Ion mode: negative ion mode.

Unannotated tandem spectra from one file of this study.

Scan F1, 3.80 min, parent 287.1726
287.186:100

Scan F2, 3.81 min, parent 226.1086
226.109:100

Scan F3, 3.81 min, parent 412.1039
412.104:100

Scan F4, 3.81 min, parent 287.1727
181.135:100

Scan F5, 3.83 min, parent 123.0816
123.082:100

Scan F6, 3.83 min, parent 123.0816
123.081:100

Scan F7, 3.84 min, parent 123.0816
123.082:100

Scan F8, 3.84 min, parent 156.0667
156.067:100 113.061:80

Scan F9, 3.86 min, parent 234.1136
234.114:100

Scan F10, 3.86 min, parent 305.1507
305.150:100 174.956:32

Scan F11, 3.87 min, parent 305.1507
305.150:100 130.087:23

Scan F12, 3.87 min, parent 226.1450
226.145:100

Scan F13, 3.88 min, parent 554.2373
554.237:100

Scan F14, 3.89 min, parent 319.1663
319.166:100

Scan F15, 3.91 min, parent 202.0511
202.051:100

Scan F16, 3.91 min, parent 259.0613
259.061:100 137.024:71

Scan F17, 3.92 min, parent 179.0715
179.072:100

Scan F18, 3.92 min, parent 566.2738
566.274:100

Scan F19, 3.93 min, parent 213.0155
213.015:86 197.992:100

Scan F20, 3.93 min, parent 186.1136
186.114:100 184.113:9

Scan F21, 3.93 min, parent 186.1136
186.114:100 124.085:20

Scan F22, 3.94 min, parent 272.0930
272.093:100

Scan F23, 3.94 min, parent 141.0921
141.092:100

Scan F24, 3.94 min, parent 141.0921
141.092:27 141.046:100

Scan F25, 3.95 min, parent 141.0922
141.092:86 141.046:100

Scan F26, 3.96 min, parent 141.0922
141.092:77 141.046:100

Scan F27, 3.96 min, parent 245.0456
245.046:100

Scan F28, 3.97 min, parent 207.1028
207.103:100

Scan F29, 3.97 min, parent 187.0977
187.098:78 125.097:100

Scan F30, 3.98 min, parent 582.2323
582.233:100

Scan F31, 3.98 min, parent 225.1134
225.114:21 181.124:100

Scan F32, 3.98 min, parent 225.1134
225.113:100

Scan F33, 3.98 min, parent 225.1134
225.114:30 181.124:100

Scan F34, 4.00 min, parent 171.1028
171.103:100 127.113:28

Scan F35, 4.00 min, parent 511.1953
511.195:100

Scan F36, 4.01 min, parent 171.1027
171.103:100 59.014:81

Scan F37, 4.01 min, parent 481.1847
481.185:100

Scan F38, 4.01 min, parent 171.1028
171.103:96 59.014:100

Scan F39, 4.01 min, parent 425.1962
425.196:100

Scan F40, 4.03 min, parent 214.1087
170.119:100

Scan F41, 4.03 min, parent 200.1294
200.129:37 158.118:100

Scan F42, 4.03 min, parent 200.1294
200.129:39 158.119:100

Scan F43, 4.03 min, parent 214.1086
214.109:100 213.113:19

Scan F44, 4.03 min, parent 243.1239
243.124:29 199.134:100

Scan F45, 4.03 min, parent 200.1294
200.129:100

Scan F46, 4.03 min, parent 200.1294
200.129:23 158.119:100

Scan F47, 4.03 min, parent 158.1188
158.119:100

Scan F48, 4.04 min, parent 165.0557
165.056:100

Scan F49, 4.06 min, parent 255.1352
255.136:100 155.083:55

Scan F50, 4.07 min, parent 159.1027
159.103:97 113.097:100

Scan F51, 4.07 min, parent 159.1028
159.103:94 113.097:100

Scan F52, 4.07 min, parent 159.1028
159.103:95 113.097:100

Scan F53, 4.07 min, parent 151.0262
151.026:100

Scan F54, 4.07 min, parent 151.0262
151.026:100 108.020:25

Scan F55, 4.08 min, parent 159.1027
159.103:54 113.097:100

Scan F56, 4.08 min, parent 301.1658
301.162:33 183.139:100

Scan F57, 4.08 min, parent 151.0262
151.026:100 108.021:63

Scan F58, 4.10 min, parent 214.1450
214.145:100

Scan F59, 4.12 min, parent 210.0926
210.093:100 195.069:35

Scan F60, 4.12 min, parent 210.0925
210.093:100 195.069:36

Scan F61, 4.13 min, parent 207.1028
207.103:100

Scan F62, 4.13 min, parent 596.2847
596.283:74 536.264:100 171.103:48 157.087:51

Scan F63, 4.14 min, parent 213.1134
213.113:100

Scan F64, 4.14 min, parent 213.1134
213.113:25 169.124:100

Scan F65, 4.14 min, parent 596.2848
596.282:75 550.280:13 536.264:100 171.103:47 157.087:49

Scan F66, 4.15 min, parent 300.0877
300.088:95 258.077:100

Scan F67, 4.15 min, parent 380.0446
380.045:100

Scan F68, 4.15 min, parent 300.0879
300.088:100 258.077:1

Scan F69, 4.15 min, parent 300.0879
300.088:95 258.077:100

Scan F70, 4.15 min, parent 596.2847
596.285:100

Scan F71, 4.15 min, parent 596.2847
536.263:100 171.103:91 157.087:85

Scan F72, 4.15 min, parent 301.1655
301.165:100 258.077:7

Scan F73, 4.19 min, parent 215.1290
215.129:100

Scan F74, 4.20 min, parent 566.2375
566.238:100
